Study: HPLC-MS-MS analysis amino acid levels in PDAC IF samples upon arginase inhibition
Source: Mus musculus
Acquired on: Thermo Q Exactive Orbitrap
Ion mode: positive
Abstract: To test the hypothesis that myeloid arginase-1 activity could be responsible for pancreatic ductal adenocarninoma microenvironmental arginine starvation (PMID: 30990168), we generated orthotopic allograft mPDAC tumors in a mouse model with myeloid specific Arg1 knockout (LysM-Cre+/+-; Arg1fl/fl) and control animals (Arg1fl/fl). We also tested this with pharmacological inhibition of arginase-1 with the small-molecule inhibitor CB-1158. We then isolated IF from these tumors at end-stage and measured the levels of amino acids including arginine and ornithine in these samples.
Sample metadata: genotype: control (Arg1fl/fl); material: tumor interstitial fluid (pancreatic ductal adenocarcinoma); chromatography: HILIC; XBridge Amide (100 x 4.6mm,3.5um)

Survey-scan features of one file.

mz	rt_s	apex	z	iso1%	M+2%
201.1118	444	7.5e4	-	-	-
138.3571	444	7.3e4	-	-	-
186.1616	444	7.0e4	-	-	-
219.1224	444	6.6e4	-	-	-
116.8909	444	6.0e4	-	-	-
170.8541	444	5.9e4	-	-	-
91.0520	444	4.6e4	-	-	-
230.0693	444	4.2e4	-	-	-
376.3415	444	4.1e4	-	-	-
230.0329	444	4.0e4	-	-	-
172.8515	444	3.9e4	-	-	-
280.0962	444	3.6e4	-	-	-
94.0651	444	3.5e4	-	-	-
201.0520	446	3.2e5	-	-	-
136.0758	446	1.6e5	-	-	-
139.1085	446	1.2e5	-	-	-
139.1759	446	1.1e5	-	-	-
275.1709	446	8.1e4	-	-	-
178.1435	446	6.2e4	-	-	-
339.1323	447	4.2e5	-	-	-
170.1286	447	2.2e5	-	-	-
197.1759	447	2.0e5	-	-	-
132.1430	447	1.3e5	-	-	-
132.0906	447	9.6e4	-	-	-
194.1284	447	9.6e4	-	-	-
419.1569	447	7.5e4	-	-	-
139.1634	447	7.3e4	-	-	-
180.1015	447	7.3e4	-	-	-
192.0032	447	6.4e4	-	-	-
269.0297	447	5.1e4	-	-	-
341.0668	447	4.0e4	-	-	-
374.1930	449	7.2e5	1	17	-
146.1174	449	7.0e5	-	-	-
287.0626	449	5.8e5	1	8	-
230.1384	449	5.4e5	-	-	-
155.0870	449	3.3e5	-	-	-
319.0103	449	3.3e5	-	-	-
104.0705	449	3.1e5	-	-	-
301.1517	449	2.2e5	-	-	-
132.1194	449	2.0e5	-	-	-
341.2902	449	1.7e5	-	-	-
305.1622	449	1.6e5	-	-	-
126.0545	449	1.5e5	-	-	-
331.9878	449	1.4e5	-	-	-
132.1119	449	1.3e5	-	-	-
141.1385	449	1.2e5	-	-	-
219.1361	449	9.7e4	-	-	-
176.0293	449	9.3e4	-	-	-
132.1369	449	7.8e4	-	-	-
485.1892	449	6.6e4	-	-	-
267.9890	449	6.3e4	-	-	-
175.0712	449	6.3e4	-	-	-
184.1807	449	4.8e4	-	-	-
101.1072	449	4.7e4	-	-	-
198.0525	449	4.3e4	-	-	-
186.1119	449	3.9e4	-	-	-
149.0710	449	3.3e4	-	-	-
273.0480	450	6.4e5	1	10	-
139.1130	450	5.8e5	-	-	-
185.1282	450	2.2e5	-	-	-
89.1072	450	1.8e5	-	-	-
139.1011	450	1.6e5	-	-	-
187.0573	450	1.4e5	-	-	-
187.0364	450	9.4e4	-	-	-
182.1024	450	8.6e4	-	-	-
69.0448	450	8.4e4	-	-	-
190.0124	450	7.7e4	-	-	-
167.0126	450	6.9e4	-	-	-
85.0276	450	6.0e4	-	-	-
361.1638	450	5.5e4	-	-	-
138.0913	450	5.4e4	-	-	-
157.0969	450	5.3e4	-	-	-
165.1347	450	4.1e4	-	-	-
441.1389	450	2.9e4	-	-	-
381.2101	451	4.2e5	-	-	-
88.0756	451	2.7e5	-	-	-
100.0756	451	1.7e5	-	-	-
194.1649	451	1.3e5	-	-	-
233.0421	451	1.3e5	-	-	-
257.0741	451	1.2e5	-	-	-
203.0317	451	1.2e5	-	-	-
217.0678	451	1.2e5	-	-	-
318.1904	451	1.2e5	-	-	-
256.0943	451	1.1e5	-	-	-
487.1775	451	9.5e4	-	-	-
102.0911	451	9.2e4	-	-	-
127.0864	451	8.9e4	-	-	-
375.0975	451	7.2e4	-	-	-
192.1227	451	6.3e4	-	-	-
75.0564	451	6.1e4	-	-	-
74.0785	451	5.1e4	-	-	-
91.0582	451	4.6e4	-	-	-
300.2010	451	4.1e4	-	-	-
436.2536	451	3.4e4	-	-	-
266.0745	453	7.2e5	1	13	-
307.1217	453	6.5e5	-	-	-
118.1225	453	6.0e5	-	-	-
227.2226	453	4.6e5	1	15	-
148.0965	453	4.0e5	-	-	-
342.2744	453	3.2e5	1	19	-
246.1332	453	1.5e5	-	-	-
154.2155	453	8.0e4	-	-	-
200.1643	453	7.9e4	-	-	-
192.0688	453	7.7e4	-	-	-
160.0966	453	6.8e4	-	-	-
252.0152	453	5.3e4	-	-	-
349.1864	453	5.0e4	-	-	-
147.1126	453	5.0e4	-	-	-
174.1486	453	4.2e4	-	-	-
309.1173	453	3.9e4	-	-	-
138.1218	454	5.6e5	-	-	-
276.1801	454	4.5e5	-	-	-
91.1068	454	2.1e5	-	-	-
137.1122	454	2.1e5	-	-	-
274.1646	454	1.5e5	-	-	-
221.0918	454	1.5e5	-	-	-
400.3273	454	9.2e4	-	-	-
188.1754	454	8.2e4	-	-	-
132.0614	454	6.3e4	-	-	-
297.1079	454	5.9e4	-	-	-
257.0151	454	4.8e4	-	-	-
111.0552	454	4.5e4	-	-	-
305.0343	454	4.3e4	-	-	-
134.1174	456	7.5e5	-	-	-
278.1132	456	1.5e5	-	-	-
271.0962	456	1.5e5	-	-	-
155.0103	456	1.4e5	-	-	-
91.1131	456	1.2e5	-	-	-
127.1230	456	9.0e4	-	-	-
368.1809	456	8.6e4	-	-	-
74.0866	456	8.3e4	-	-	-
69.0699	456	6.1e4	-	-	-
139.8877	456	6.1e4	-	-	-
237.0865	456	5.7e4	-	-	-
132.8130	456	5.4e4	-	-	-
390.1627	456	4.7e4	-	-	-
147.1714	456	3.6e4	-	-	-
183.0827	457	7.4e5	-	-	-
176.0656	457	6.7e5	-	-	-
260.0528	457	3.8e5	-	-	-
112.1120	457	2.8e5	-	-	-
208.0134	457	2.7e5	-	-	-
214.9478	457	2.5e5	-	-	-
192.1016	457	2.2e5	-	-	-
139.1381	457	2.0e5	-	-	-
147.1620	457	1.8e5	-	-	-
198.9739	457	1.8e5	-	-	-
84.0807	457	1.7e5	-	-	-
132.1207	457	1.6e5	-	-	-
206.0771	457	1.2e5	-	-	-
300.0952	457	1.2e5	-	-	-
230.9217	457	1.1e5	-	-	-
168.9487	457	1.0e5	-	-	-
308.1249	457	9.9e4	-	-	-
293.0780	457	8.8e4	-	-	-
262.0685	457	7.4e4	-	-	-
316.0691	457	6.8e4	-	-	-
75.0916	457	5.7e4	-	-	-
160.1806	457	5.3e4	-	-	-
244.2491	457	5.2e4	-	-	-
222.2665	457	5.0e4	-	-	-
312.0723	457	4.5e4	-	-	-
123.9406	457	4.1e4	-	-	-
87.0924	457	3.4e4	-	-	-
165.0507	458	7.8e5	1	13	-
211.2729	458	7.8e5	1	10	-
166.9505	458	6.6e5	-	-	-
223.2729	458	3.1e5	-	-	-
210.2666	458	1.5e5	-	-	-
190.1546	458	1.5e5	-	-	-
204.2200	458	9.7e4	-	-	-
223.0081	458	8.6e4	-	-	-
213.9341	458	8.2e4	-	-	-
98.9748	458	7.9e4	-	-	-
158.9959	458	7.9e4	-	-	-
259.0598	458	7.7e4	-	-	-
177.9875	458	6.8e4	-	-	-
342.1509	458	6.5e4	-	-	-
246.0946	458	6.1e4	-	-	-
257.0531	458	5.9e4	-	-	-
162.0136	458	5.4e4	-	-	-
232.9794	458	5.3e4	-	-	-
90.9766	458	5.2e4	-	-	-
123.0843	458	4.8e4	-	-	-
219.0971	460	2.0e5	-	-	-
204.0867	460	1.8e5	-	-	-
122.9244	460	1.4e5	-	-	-
184.0452	460	1.3e5	-	-	-
144.9272	460	9.9e4	-	-	-
106.9504	460	7.8e4	-	-	-
151.0552	460	7.5e4	-	-	-
206.0272	460	5.1e4	-	-	-
137.1889	460	5.0e4	-	-	-
128.9533	460	4.7e4	-	-	-
286.2484	460	4.6e4	-	-	-
199.0387	461	6.0e5	-	-	-
306.0802	461	4.5e5	-	-	-
118.0702	461	3.2e5	-	-	-
138.9381	461	2.7e5	-	-	-
216.1702	461	2.3e5	-	-	-
